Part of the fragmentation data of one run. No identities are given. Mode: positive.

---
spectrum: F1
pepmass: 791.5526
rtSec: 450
mz_values: [122.1086, 123.0965, 124.0814, 129.1029, 130.1598, 131.1630, 199.1933, 390.1707, 439.1879, 440.1977, 460.3284, 496.2788, 497.2542, 551.3381, 609.5076]
intensity_values: [11, 9, 10, 97, 100, 8, 9, 13, 7, 6, 11, 7, 8, 4, 6]

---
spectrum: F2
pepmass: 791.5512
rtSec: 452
mz_values: [122.1085, 129.1042, 130.1595, 133.0710, 198.9686, 260.1674, 363.3155, 459.3310, 495.2723, 496.2743, 551.3359, 552.3411, 608.4018, 610.4457, 685.4157, 686.4310, 686.6482, 687.4334]
intensity_values: [7, 100, 41, 11, 7, 8, 5, 6, 7, 7, 7, 6, 4, 5, 14, 5, 5, 13]

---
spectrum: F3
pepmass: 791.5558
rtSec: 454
mz_values: [94.0523, 124.0904, 125.1054, 127.0664, 129.1020, 130.1019, 130.1603, 131.1655, 211.1237, 227.2003, 227.9504, 364.1768, 460.2718, 506.2470, 551.3230, 552.3412, 552.4460, 607.3981, 609.4447, 663.4603, 685.4394, 686.4777]
intensity_values: [9, 11, 8, 6, 96, 13, 100, 7, 5, 7, 9, 5, 4, 7, 6, 5, 5, 5, 5, 5, 7, 5]

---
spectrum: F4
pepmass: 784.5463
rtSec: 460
mz_values: [118.1264, 122.0981, 123.0981, 124.0912, 188.1239, 277.1416, 495.2604, 496.2441, 551.3331, 607.3810, 685.4603]
intensity_values: [5, 100, 15, 9, 5, 3, 8, 4, 11, 6, 4]

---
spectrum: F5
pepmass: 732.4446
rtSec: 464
mz_values: [159.0673, 170.0967, 174.0514, 184.0810, 198.0792, 202.0914, 216.1366, 258.1484, 261.1550, 314.2141, 338.1092, 370.1138, 390.2586, 426.1779, 436.1738, 439.2009, 454.2217, 460.2734, 470.2084, 471.1815, 471.3752, 496.7849, 508.2785, 510.2580, 525.4299, 526.2827, 527.2660, 607.3846, 620.3660, 676.3557, 677.4085, 687.4431, 688.4406, 689.4451, 729.5114, 732.4404]
intensity_values: [9, 6, 8, 14, 5, 5, 8, 20, 7, 5, 10, 13, 6, 12, 7, 5, 8, 6, 15, 6, 7, 8, 6, 7, 7, 42, 13, 5, 5, 16, 5, 29, 15, 6, 8, 100]

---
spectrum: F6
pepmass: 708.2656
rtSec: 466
mz_values: [167.0607, 255.0538, 260.1588, 265.1067, 271.2023, 299.0236, 300.0275, 317.0389, 333.0603, 335.0645, 361.0618, 383.0801, 384.0783, 385.0860, 401.1212, 417.1183, 433.1241, 435.1349, 461.0717, 479.0854, 495.2650, 595.1376, 607.4222, 635.1821, 651.2079, 652.2282, 653.2158, 667.2410, 667.7598, 668.2462, 669.2368, 670.2392, 671.2307, 685.2507, 686.2605, 687.2531]
intensity_values: [3, 3, 3, 3, 3, 9, 3, 5, 12, 3, 3, 11, 2, 3, 4, 4, 8, 7, 8, 6, 3, 4, 3, 3, 16, 10, 7, 100, 3, 28, 48, 15, 6, 9, 3, 3]

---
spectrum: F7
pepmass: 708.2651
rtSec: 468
mz_values: [223.0418, 225.0740, 281.1261, 299.0254, 315.0493, 317.0406, 319.0538, 333.0489, 352.1289, 381.0721, 383.0869, 384.0859, 415.1072, 418.2847, 419.1194, 433.1246, 440.1916, 447.3619, 461.0685, 477.1565, 495.2751, 596.5958, 607.3868, 644.9450, 651.2029, 652.2114, 653.2216, 654.2211, 663.4544, 667.2437, 668.2447, 669.2357, 670.2377, 671.2249, 685.2410, 687.2349]
intensity_values: [7, 5, 6, 9, 5, 6, 6, 18, 5, 6, 13, 5, 6, 6, 6, 18, 6, 6, 7, 7, 9, 6, 8, 8, 29, 11, 5, 6, 13, 100, 34, 63, 17, 6, 11, 6]

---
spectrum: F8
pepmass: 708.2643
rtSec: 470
mz_values: [156.0747, 215.1535, 241.1872, 255.1126, 280.0784, 317.0242, 319.0235, 333.0576, 335.0670, 361.0583, 383.0877, 385.0750, 399.0744, 417.1363, 423.0938, 433.1169, 434.1257, 495.2623, 516.0765, 533.2213, 551.3182, 589.2981, 607.4153, 611.1599, 613.1628, 651.2038, 652.2037, 653.1950, 663.4821, 667.2341, 667.8528, 668.2444, 669.2343, 670.2397, 671.2234, 708.2712]
intensity_values: [7, 7, 5, 5, 6, 8, 6, 10, 11, 10, 24, 12, 10, 6, 6, 12, 6, 14, 6, 11, 7, 6, 6, 12, 6, 17, 8, 8, 7, 100, 6, 38, 45, 16, 7, 6]

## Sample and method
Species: Pseudomonas aeruginosa
Mass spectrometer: microTOF LC
Extract: ethyl acetate/methanol
Strain: PA14
Genotype: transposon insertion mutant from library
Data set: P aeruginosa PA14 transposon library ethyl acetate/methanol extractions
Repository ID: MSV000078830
